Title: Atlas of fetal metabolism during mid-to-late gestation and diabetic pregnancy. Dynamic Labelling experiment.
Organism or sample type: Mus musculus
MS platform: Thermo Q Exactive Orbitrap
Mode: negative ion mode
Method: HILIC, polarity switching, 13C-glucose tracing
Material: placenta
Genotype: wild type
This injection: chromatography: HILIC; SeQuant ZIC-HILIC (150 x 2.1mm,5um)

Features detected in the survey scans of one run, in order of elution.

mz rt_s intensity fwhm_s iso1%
616.6363 957 4.0e4 13 -
708.5602 957 4.0e4 13 -
872.4905 957 3.9e4 24 -
692.5862 957 3.9e4 24 -
260.9050 957 3.7e4 17 -
398.8162 957 3.6e4 13 -
478.7242 957 3.6e4 13 -
159.0051 957 3.6e4 24 -
232.9043 957 3.6e4 21 -
97.9635 957 3.5e4 21 -
84.0077 957 3.5e4 24 -
636.6843 957 3.5e4 13 -
460.7520 957 3.4e4 17 -
712.5637 957 3.4e4 13 -
343.8173 957 3.3e4 24 -
144.9530 957 3.3e4 24 -
138.9900 957 3.3e4 17 -
196.9047 957 3.3e4 20 -
425.7629 957 3.3e4 24 -
500.7062 957 3.3e4 24 -
150.9580 957 3.2e4 21 -
305.8232 957 3.2e4 13 -
220.8749 957 2.9e4 24 -
188.9016 957 2.9e4 13 -
455.7336 957 2.7e4 13 -
713.5628 957 2.6e4 13 -
408.7596 957 2.6e4 20 -
892.4635 957 2.5e4 13 -
464.7253 957 2.4e4 20 -
222.0196 957 2.4e4 27 -
396.7952 957 2.3e4 20 -
698.6195 957 2.0e4 21 -
192.9145 957 1.7e4 51 -
235.1328 957 1.7e4 110 -
218.9128 960 1.6e5 17 -
614.6378 960 1.4e5 21 -
116.9537 960 1.1e5 21 -
495.7048 960 9.3e4 21 -
788.5062 960 8.2e4 21 -
577.6499 960 8.1e4 17 -
712.5958 960 7.6e4 21 -
790.5049 960 7.5e4 17 -
926.4191 960 6.9e4 17 -
674.6404 960 6.2e4 17 -
752.5497 960 5.5e4 17 -
141.9534 960 5.3e4 27 -
100.9632 960 5.1e4 21 -
714.5935 960 5.0e4 17 -
270.8479 960 4.7e4 21 -
579.6484 960 4.7e4 17 -
890.4616 960 4.6e4 13 -
539.6945 960 4.6e4 13 -
572.6460 960 4.3e4 17 -
366.7935 960 4.1e4 13 -
263.8711 960 4.1e4 13 -
706.5606 960 4.1e4 17 -
116.9526 960 3.9e4 24 -
160.9411 960 3.8e4 24 -
654.5924 960 3.7e4 17 -
696.6213 960 3.7e4 24 -
930.4169 960 3.6e4 13 -
373.7881 960 3.6e4 13 -
846.4730 960 3.5e4 13 -
541.6929 960 3.4e4 13 -
160.9536 960 3.3e4 24 -
182.9090 960 3.2e4 13 -
497.7027 960 3.1e4 13 -
844.4732 960 3.0e4 13 -
850.5082 960 3.0e4 13 -
633.6166 960 2.9e4 13 -
792.5031 960 2.8e4 13 -
834.5338 960 2.6e4 17 -
134.9241 960 2.5e4 24 -
658.6662 960 2.5e4 21 -
563.6747 960 2.4e4 24 -
984.3834 960 1.9e4 13 -
326.8143 960 1.6e4 20 -
221.1173 960 1.3e4 76 -
116.9630 963 7.4e4 20 -
772.5328 963 7.2e4 24 -
910.4446 963 6.8e4 21 -
774.5314 963 5.5e4 21 -
874.4867 963 3.6e4 21 -
828.4996 963 3.3e4 21 -
852.5061 963 2.6e4 13 -
832.4963 963 2.5e4 13 -
546.6707 963 2.2e4 17 -
643.6072 963 2.1e4 13 -
762.5411 963 2.0e4 13 -
716.5932 963 1.8e4 17 -
738.5762 963 1.7e4 17 -
194.9357 963 1.5e4 24 -
195.0499 963 1.4e4 253 -
125.9584 967 1.1e5 34 -
894.4687 967 4.7e4 24 -
690.5875 967 3.8e4 21 -
736.5763 967 3.2e4 24 -
638.6184 967 1.8e4 21 -
536.7022 970 1.2e5 14 -
618.6476 970 1.1e5 17 -
